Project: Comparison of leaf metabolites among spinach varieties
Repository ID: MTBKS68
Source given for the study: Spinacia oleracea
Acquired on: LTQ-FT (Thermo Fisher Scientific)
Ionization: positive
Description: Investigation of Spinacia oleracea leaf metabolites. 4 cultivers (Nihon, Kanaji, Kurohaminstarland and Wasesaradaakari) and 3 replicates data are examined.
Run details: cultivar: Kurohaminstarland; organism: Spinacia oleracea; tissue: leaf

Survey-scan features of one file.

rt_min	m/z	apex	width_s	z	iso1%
3.35	553.248	4.5e3	37	-	-
3.42	810.399	3.2e4	10	-	-
3.42	579.270	7.3e3	61	-	-
3.42	1362.266	5.8e3	9	-	-
3.42	1139.656	5.7e3	42	-	-
3.42	1219.563	5.6e3	54	-	-
3.45	541.270	5.0e3	48	-	-
3.48	541.289	3.4e3	26	-	-
3.53	308.001	3.4e4	12	1	22
3.53	541.282	3.1e4	82	-	-
3.53	607.265	1.3e4	268	-	-
3.53	819.414	7.1e3	16	-	-
3.53	1125.687	6.9e3	54	-	-
3.53	1495.702	6.1e3	21	-	-
3.53	469.354	6.0e3	21	-	-
3.53	359.753	5.9e3	14	-	-
3.53	1101.637	5.1e3	46	-	-
3.56	117.590	6.7e3	21	-	-
3.59	551.350	4.5e3	21	-	-
3.62	308.001	4.1e4	26	-	-
3.62	609.243	9.3e3	21	-	-
3.65	188.019	1.9e4	19	-	-
3.65	610.268	1.6e4	88	-	-
3.65	189.018	1.5e4	26	-	-
3.65	553.931	1.3e4	14	-	-
3.65	641.272	6.4e3	12	-	-
3.65	811.350	6.3e3	34	-	-
3.68	235.182	2.5e4	8	1	13
3.68	305.143	6.6e3	35	-	-
3.68	561.937	6.5e3	12	-	-
3.68	756.068	5.6e3	17	-	-
3.68	394.329	4.9e3	19	-	-
3.68	307.997	4.0e3	18	-	-
3.71	1081.225	6.3e3	42	-	-
3.71	551.353	4.5e3	24	-	-
3.71	810.468	4.1e3	21	-	-
3.71	611.300	3.6e3	56	-	-
3.71	811.453	3.5e3	17	-	-
3.71	377.049	3.5e3	12	-	-
3.71	570.812	2.0e3	16	-	-
3.71	378.010	1.7e3	12	-	-
3.76	376.023	9.1e3	65	-	-
3.76	405.217	4.6e3	26	-	-
3.85	405.190	2.2e3	16	-	-
3.88	188.019	1.6e4	21	-	-
3.88	540.955	5.4e3	32	-	-
3.88	379.032	3.5e3	14	-	-
3.91	553.931	1.3e4	19	-	-
3.94	377.036	6.3e3	68	-	-
3.99	405.460	1.0e4	138	-	-
3.99	539.617	8.1e3	28	-	-
3.99	819.417	6.0e3	35	-	-
3.99	812.920	5.8e3	56	-	-
3.99	382.023	4.9e3	14	-	-
3.99	570.311	4.6e3	37	-	-
3.99	610.230	2.7e3	12	-	-
4.03	810.936	3.0e4	70	1	15
4.03	189.018	1.3e4	42	-	-
4.03	376.050	6.2e3	67	-	-
4.03	811.453	5.5e3	78	-	-
4.09	235.183	2.2e4	7	-	-
4.09	405.469	2.3e3	25	-	-
4.12	405.456	4.1e3	34	-	-
4.15	308.001	4.0e4	16	-	-
4.15	570.827	2.8e4	342	-	-
4.15	810.348	1.5e4	25	2	77
4.15	540.934	5.4e3	22	-	-
4.18	188.019	1.6e4	12	-	-
4.18	304.637	1.1e4	51	-	-
4.18	382.039	2.8e3	14	-	-
4.18	405.187	2.8e3	18	-	-
4.23	405.209	1.3e4	44	-	-
4.23	188.017	7.9e3	37	-	-
4.23	405.465	5.4e3	34	-	-
4.23	394.322	5.1e3	28	-	-
4.26	1139.654	7.0e3	69	-	-
4.26	269.813	6.3e3	26	-	-
4.29	378.020	7.4e3	44	-	-
4.35	188.019	1.5e4	18	-	-
4.35	377.032	4.5e3	7	-	-
4.35	610.245	3.4e3	17	-	-
4.38	308.000	3.5e4	14	-	-
4.38	235.182	2.8e4	8	-	-
4.38	469.354	5.3e3	14	-	-
4.38	570.813	2.7e3	25	-	-
4.41	188.019	1.6e4	10	-	-
4.41	562.336	1.2e4	85	-	-
4.41	539.623	1.0e4	99	-	-
4.41	405.216	6.9e3	26	-	-
4.46	579.270	8.2e3	14	-	-
4.46	377.046	8.1e3	16	-	-
4.46	1116.056	7.9e3	32	-	-
4.46	379.033	5.2e3	36	-	-
4.46	309.992	2.8e3	14	-	-
4.52	304.637	8.5e3	20	-	-
4.59	415.198	1.7e4	94	-	-
4.59	188.019	1.7e4	54	-	-
4.62	309.998	3.1e4	27	-	-
4.62	610.268	1.5e4	23	1	26
4.62	757.061	6.1e3	16	-	-
4.65	378.030	2.6e4	19	-	-
4.65	304.637	9.5e3	9	-	-
4.65	117.590	6.8e3	74	-	-
4.70	235.182	2.4e4	12	-	-
4.70	570.312	3.5e3	11	-	-
4.73	548.270	1.4e4	18	-	-
4.76	819.416	7.8e3	108	-	-
4.80	540.934	5.5e3	38	-	-
4.80	608.268	5.4e3	106	-	-
4.80	236.177	4.7e3	81	-	-
4.86	359.749	9.7e3	57	-	-
4.86	812.921	6.6e3	25	-	-
4.86	377.036	6.6e3	14	-	-
4.86	307.996	3.3e3	27	-	-
4.89	607.265	1.4e4	97	-	-
4.89	829.891	1.1e4	108	-	-
4.89	609.243	7.0e3	27	-	-
4.94	308.001	4.3e4	66	-	-
4.94	304.641	2.3e4	361	-	-
4.94	382.029	1.9e4	78	-	-
4.94	189.018	1.3e4	36	-	-
4.94	311.995	1.2e4	129	-	-
4.94	304.637	1.0e4	18	-	-
4.94	311.001	7.1e3	17	-	-
4.94	754.070	5.9e3	21	-	-
4.94	611.298	5.1e3	16	-	-
4.94	117.591	5.0e3	19	-	-
4.94	379.032	4.9e3	37	-	-
4.94	810.328	4.5e3	25	-	-
4.97	610.268	1.5e4	63	-	-
4.97	376.023	7.6e3	9	-	-
4.97	810.969	3.4e3	12	-	-
5.00	540.620	8.9e3	36	-	-
5.00	378.020	5.8e3	20	-	-
5.03	1125.688	7.4e3	22	-	-
5.07	117.590	7.1e3	40	-	-
5.07	382.039	3.3e3	22	-	-
5.10	309.998	3.3e4	37	-	-
5.10	304.637	9.6e3	13	2	39
5.10	376.023	6.5e3	9	-	-
5.10	609.231	3.9e3	39	-	-
5.13	189.019	6.2e3	54	-	-
5.13	844.458	5.5e3	13	-	-
5.18	415.449	1.5e4	9	-	-
5.24	269.813	5.5e3	37	-	-
5.24	811.940	4.4e3	57	-	-
5.28	1219.561	6.0e3	50	-	-
5.31	359.754	4.5e3	17	-	-
5.37	611.298	2.9e3	14	-	-
5.45	553.605	2.8e3	14	-	-
5.48	539.616	1.0e4	37	-	-
5.48	405.454	8.4e3	12	-	-
5.48	844.459	8.2e3	16	-	-
5.51	561.936	6.8e3	11	-	-
5.51	756.067	4.0e3	24	-	-
5.51	125.347	3.5e3	16	-	-
5.55	189.018	1.6e4	38	-	-
5.55	415.448	1.4e4	25	-	-
5.55	380.037	1.1e4	20	-	-
5.55	376.023	8.2e3	18	-	-
5.55	377.046	7.9e3	17	-	-
5.55	378.020	5.9e3	18	-	-
5.55	810.467	5.7e3	14	-	-
5.58	309.998	3.0e4	33	1	16
5.58	1080.553	1.1e4	43	-	-
5.58	570.814	3.4e3	49	-	-
5.61	553.931	1.7e4	122	-	-
5.61	304.637	7.8e3	33	-	-
5.66	308.001	3.9e4	18	-	-
5.66	469.354	7.8e3	70	-	-
5.69	541.281	3.4e4	39	-	-
5.69	812.421	1.9e4	192	-	-
5.69	755.063	1.7e4	34	-	-
5.69	188.019	1.5e4	31	-	-
5.69	405.209	1.5e4	96	-	-
5.69	1116.059	1.0e4	34	-	-
5.69	405.201	8.7e3	65	-	-
5.69	405.452	8.0e3	43	-	-
5.69	215.849	7.6e3	20	-	-
5.69	1081.222	7.3e3	29	-	-
5.69	377.032	6.6e3	33	-	-
5.69	379.032	3.9e3	31	-	-
5.73	236.182	1.3e4	16	-	-
5.73	571.328	1.1e4	56	-	-
5.73	394.324	1.1e4	19	-	-
5.73	539.627	1.1e4	35	-	-
5.73	1361.763	9.9e3	82	-	-
5.73	405.448	9.1e3	27	-	-
5.73	359.750	8.3e3	55	-	-
5.73	380.023	8.2e3	13	-	-
5.73	641.271	6.9e3	51	-	-
5.73	553.248	5.4e3	41	-	-
5.73	117.591	3.3e3	17	-	-
5.76	611.267	4.1e3	35	-	-
5.79	405.456	3.1e3	16	-	-
5.82	188.019	1.6e4	16	-	-
5.82	1080.216	5.9e3	20	-	-
5.82	811.938	4.0e3	25	-	-
5.85	308.001	4.2e4	16	-	-
5.85	189.018	1.3e4	18	-	-
